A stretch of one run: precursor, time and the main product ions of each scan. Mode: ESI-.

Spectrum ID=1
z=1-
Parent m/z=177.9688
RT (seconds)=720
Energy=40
idx	mz	INTENSITY
1	59.0140	100
2	148.5981	5
3	105.5667	5
4	114.6788	5

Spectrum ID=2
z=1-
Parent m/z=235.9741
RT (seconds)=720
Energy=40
idx	mz	INTENSITY
1	59.0140	100
2	191.9844	7
3	235.9740	4
4	208.9509	3

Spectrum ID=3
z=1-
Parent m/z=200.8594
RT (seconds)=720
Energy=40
idx	mz	INTENSITY
1	99.9261	100
2	200.8596	70
3	100.9261	4
4	59.0140	2

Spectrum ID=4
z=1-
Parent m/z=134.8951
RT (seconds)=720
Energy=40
idx	mz	INTENSITY
1	134.8950	100
2	99.9261	5
3	117.9197	1

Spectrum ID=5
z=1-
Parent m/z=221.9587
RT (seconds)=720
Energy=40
idx	mz	INTENSITY
1	177.9677	100
2	178.0156	63
3	89.0028	61
4	59.0146	59

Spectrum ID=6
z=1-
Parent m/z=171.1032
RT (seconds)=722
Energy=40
idx	mz	INTENSITY
1	171.1030	100
2	127.1128	9

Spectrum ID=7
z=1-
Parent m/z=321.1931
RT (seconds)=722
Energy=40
idx	mz	INTENSITY
1	321.1922	100
2	303.1821	49
3	76.9704	41
4	150.9898	11
5	305.1621	9
6	152.9684	7
7	94.9810	7
8	287.1534	6
9	260.1798	5
10	302.3021	5

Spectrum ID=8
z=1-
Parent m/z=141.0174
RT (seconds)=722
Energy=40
idx	mz	INTENSITY
1	59.0140	100
2	73.9790	14
3	99.9262	14
4	122.1127	11

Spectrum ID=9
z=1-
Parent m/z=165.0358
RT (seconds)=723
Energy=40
idx	mz	INTENSITY
1	145.0301	100
2	118.9256	47
3	149.0104	28
4	60.0391	26
5	151.0856	22

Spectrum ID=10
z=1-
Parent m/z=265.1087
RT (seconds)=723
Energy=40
idx	mz	INTENSITY
1	133.0095	100
2	221.0238	24
3	131.0144	19
4	142.9259	15
5	247.0215	10
6	208.9375	9
7	85.0292	6

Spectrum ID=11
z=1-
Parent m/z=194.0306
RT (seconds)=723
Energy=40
idx	mz	INTENSITY
1	176.8961	100
2	59.0141	96
3	130.0183	84
4	131.0143	66

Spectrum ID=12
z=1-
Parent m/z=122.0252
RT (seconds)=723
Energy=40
idx	mz	INTENSITY
1	94.0299	100
2	122.0249	77
3	66.0352	34

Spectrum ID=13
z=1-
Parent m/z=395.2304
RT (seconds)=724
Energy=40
idx	mz	INTENSITY
1	302.3042	100
2	59.0140	87
3	184.0922	80
4	326.2764	76
5	272.7892	75
6	215.9836	71
7	168.1729	70

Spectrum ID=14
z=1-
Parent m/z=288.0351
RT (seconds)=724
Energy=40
idx	mz	INTENSITY
1	288.0357	100
2	124.9219	19
3	59.0141	19
4	205.9244	17

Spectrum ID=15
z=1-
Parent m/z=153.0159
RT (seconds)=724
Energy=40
idx	mz	INTENSITY
1	133.0096	100
2	153.0163	19
3	82.0304	5
4	50.7709	5
5	60.1985	5
6	52.2047	5
7	135.5319	5

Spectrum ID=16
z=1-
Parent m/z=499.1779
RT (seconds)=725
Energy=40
idx	mz	INTENSITY
1	499.1780	100
2	114.1708	8
3	321.6224	7
4	80.0410	7
5	75.8395	6
6	302.2797	6
7	50.2223	6
8	62.5483	5

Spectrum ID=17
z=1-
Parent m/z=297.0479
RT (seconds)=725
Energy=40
idx	mz	INTENSITY
1	297.0479	100
2	149.0101	65
3	264.9850	36
4	281.0164	9
5	279.2008	9
6	106.0306	8
7	69.0776	7

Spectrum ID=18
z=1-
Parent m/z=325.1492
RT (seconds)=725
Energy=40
idx	mz	INTENSITY
1	325.1472	100
2	183.0130	36
3	96.9605	7
4	209.9459	5
5	201.1861	5

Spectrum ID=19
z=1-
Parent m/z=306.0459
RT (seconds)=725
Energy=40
idx	mz	INTENSITY
1	288.0367	100
2	174.0245	83
3	175.0213	52
4	131.0139	23
5	130.0170	15
6	306.0445	13
7	218.0324	12
8	289.0318	11
9	223.9464	10
10	73.0638	9

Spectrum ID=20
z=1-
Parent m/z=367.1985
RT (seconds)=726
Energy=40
idx	mz	INTENSITY
1	109.0665	100
2	142.9253	66
3	89.0230	49
4	281.0908	48

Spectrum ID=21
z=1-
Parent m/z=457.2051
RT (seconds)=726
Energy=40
idx	mz	INTENSITY
1	119.0508	100
2	97.0296	50
3	109.0294	33
4	112.8870	29
5	62.8860	28

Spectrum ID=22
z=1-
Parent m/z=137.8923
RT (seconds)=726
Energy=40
idx	mz	INTENSITY
1	137.8923	100
2	109.9134	10
3	96.4011	10
4	109.5284	9
5	77.4044	9
6	98.5728	9
7	95.6983	9

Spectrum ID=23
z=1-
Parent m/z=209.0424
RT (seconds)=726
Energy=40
idx	mz	INTENSITY
1	178.9114	100
2	59.0139	12
3	60.9860	7

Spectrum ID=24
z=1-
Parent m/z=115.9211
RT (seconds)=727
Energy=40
idx	mz	INTENSITY
1	115.9210	100
2	99.9261	40
3	100.9264	1

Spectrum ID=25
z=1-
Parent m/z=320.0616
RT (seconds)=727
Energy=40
idx	mz	INTENSITY
1	122.9830	100
2	305.1605	97
3	109.9078	97
4	193.1307	91
5	75.0637	84

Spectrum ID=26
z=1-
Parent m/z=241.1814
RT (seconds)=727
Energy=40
idx	mz	INTENSITY
1	241.1814	100
2	141.9284	34
3	140.9306	21
4	59.0140	15
5	142.9251	8
6	203.7612	7
7	119.1241	7
8	236.9999	6

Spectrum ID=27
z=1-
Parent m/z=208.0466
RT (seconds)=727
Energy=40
idx	mz	INTENSITY
1	178.9120	100
2	59.0141	89
3	124.0865	21
4	143.9255	20

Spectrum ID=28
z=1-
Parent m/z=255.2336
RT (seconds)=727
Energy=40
idx	mz	INTENSITY
1	255.2336	100
2	255.1563	1
3	255.1669	1
4	255.2990	1

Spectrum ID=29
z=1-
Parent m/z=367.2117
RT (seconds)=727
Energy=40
idx	mz	INTENSITY
1	109.0659	100
2	142.9257	44
3	243.7637	34
4	55.9159	27
5	61.0055	25

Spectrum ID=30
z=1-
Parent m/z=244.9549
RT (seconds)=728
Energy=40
idx	mz	INTENSITY
1	142.9253	100
2	244.9554	47
3	143.9249	8
4	227.1658	3

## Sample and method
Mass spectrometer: Thermo Q Exactive HF hybrid Orbitrap
Sample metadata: run type: pooled QC; chromatography: Reversed phase; Thermo Hypersil GOLD aQ (100 x 2.1mm,1.9um); material: Brain cortex
Dataset: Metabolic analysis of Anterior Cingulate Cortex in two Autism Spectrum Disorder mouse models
